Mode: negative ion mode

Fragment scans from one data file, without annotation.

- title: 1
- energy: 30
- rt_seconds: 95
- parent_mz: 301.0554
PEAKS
96.860		29
125.021		18
151.001		28
169.011		21
301.055		100

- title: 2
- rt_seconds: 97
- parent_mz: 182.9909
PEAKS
154.996		4
161.043		6
173.007		100
174.009		5
182.991		15

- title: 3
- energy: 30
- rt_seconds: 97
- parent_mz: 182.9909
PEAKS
67.017		30
83.011		50
95.011		100
111.006		94
139.001		18

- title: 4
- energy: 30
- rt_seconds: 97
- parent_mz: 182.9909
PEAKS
67.017		31
83.011		49
95.011		100
111.006		92
139.001		17

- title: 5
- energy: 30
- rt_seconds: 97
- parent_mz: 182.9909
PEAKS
67.017		30
83.011		50
95.011		100
96.861		2
111.006		98
139.001		17

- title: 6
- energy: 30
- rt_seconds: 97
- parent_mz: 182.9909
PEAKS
67.017		33
83.011		55
95.011		100
96.862		4
111.006		95
139.001		15

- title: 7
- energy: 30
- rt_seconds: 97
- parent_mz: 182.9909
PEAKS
67.017		28
83.011		54
95.011		100
96.861		6
111.006		98
139.001		15

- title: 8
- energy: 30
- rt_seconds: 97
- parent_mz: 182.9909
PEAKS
67.017		34
83.011		52
95.011		100
111.006		98
139.001		17

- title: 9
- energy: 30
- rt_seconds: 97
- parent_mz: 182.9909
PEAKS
67.017		28
83.011		52
95.011		100
111.006		89
139.001		19

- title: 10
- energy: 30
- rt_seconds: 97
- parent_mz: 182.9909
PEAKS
67.017		28
83.011		56
95.011		97
111.006		100
139.001		15

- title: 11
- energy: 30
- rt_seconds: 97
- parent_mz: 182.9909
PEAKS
67.017		31
83.011		56
95.011		99
111.006		100
139.001		15

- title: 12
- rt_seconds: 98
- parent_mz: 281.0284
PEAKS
165.016		3
173.007		100
174.009		4
281.029		5

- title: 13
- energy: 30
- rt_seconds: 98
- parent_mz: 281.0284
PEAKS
115.001		17
133.011		68
139.037		100
165.016		63

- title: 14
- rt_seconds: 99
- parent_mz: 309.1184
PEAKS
309.118		100

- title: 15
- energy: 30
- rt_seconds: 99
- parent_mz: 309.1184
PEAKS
309.118		100

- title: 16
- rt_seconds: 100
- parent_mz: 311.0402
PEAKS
195.027		11
196.030		1
311.040		100

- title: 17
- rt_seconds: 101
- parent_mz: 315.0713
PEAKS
315.071		100

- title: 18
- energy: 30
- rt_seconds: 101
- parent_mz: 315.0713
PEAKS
108.019		45
109.026		20
152.008		69
153.016		32
315.070		100

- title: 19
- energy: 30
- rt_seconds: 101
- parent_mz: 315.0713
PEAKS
96.859		83
152.009		56
153.017		58
315.070		100

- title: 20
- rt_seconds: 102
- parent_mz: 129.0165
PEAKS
129.017		100

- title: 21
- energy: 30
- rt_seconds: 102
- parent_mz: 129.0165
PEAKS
85.027		100
96.859		8
101.021		42
129.016		26

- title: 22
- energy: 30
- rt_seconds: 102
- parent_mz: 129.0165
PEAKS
85.027		100
101.022		49

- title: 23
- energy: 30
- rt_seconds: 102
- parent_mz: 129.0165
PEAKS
85.027		100

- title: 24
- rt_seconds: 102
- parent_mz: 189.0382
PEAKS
129.017		100
130.019		3
133.012		72
189.038		89

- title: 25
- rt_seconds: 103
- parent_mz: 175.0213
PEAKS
161.042		69
162.046		3
165.037		20
167.032		22
171.027		2
173.023		8
173.027		2
175.021		100

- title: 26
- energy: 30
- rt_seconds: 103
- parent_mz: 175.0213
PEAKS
59.012		26
71.012		59
111.006		2
113.010		2
115.000		4
118.963		26
146.958		100

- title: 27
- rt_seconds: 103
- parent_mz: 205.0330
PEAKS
205.033		100

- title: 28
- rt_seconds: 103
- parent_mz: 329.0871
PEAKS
205.033		44
206.037		3
329.087		100

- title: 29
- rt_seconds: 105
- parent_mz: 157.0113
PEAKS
153.016		8
157.011		100

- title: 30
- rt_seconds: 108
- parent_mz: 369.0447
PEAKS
301.056		100
302.058		12
369.045		2

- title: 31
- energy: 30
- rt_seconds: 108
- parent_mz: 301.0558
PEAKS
96.855		9
96.862		35
125.021		22
168.003		46
301.054		100

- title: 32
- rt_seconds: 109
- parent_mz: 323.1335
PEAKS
323.134		100

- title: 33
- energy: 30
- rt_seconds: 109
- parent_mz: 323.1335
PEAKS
72.441		95
96.857		73
96.863		100

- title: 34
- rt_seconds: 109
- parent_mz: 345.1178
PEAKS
345.118		100

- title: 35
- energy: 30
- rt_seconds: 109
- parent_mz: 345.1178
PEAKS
96.857		100
96.864		62

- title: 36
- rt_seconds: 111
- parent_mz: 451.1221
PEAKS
151.037		57
152.041		4
451.123		100

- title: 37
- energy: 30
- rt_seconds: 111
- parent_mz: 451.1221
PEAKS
289.068		100

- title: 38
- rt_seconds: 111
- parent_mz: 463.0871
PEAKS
151.037		15
315.073		100
316.074		10
327.050		24
328.054		4
463.088		34

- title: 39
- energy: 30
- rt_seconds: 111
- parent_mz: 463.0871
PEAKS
72.400		88
96.856		48
96.862		100

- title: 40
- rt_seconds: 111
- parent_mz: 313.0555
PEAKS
151.037		57
152.041		4
311.040		61
313.056		100

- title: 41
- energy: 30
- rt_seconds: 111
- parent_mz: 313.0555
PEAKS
135.043		54
197.042		100

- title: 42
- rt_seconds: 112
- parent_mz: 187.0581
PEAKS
187.058		100

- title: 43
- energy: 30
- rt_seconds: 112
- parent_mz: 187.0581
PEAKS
59.012		100
143.069		45
158.891		33

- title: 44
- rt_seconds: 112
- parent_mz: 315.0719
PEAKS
187.058		21
188.061		2
313.092		12
315.073		100

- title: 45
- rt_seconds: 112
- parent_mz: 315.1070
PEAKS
315.107		100

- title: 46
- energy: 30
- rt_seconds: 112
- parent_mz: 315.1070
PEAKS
96.859		5
109.027		16
123.042		37
152.009		7
153.017		27
153.053		100
315.107		4

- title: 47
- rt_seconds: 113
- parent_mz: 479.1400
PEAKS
479.140		100

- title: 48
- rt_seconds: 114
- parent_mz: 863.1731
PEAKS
347.098		10
348.101		2
863.174		100

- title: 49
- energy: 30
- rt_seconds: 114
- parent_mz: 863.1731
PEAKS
72.194		61
96.860		100

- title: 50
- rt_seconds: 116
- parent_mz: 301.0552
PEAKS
301.056		100

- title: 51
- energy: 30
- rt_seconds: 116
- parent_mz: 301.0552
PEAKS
96.859		24
125.021		21
168.004		43
301.055		100
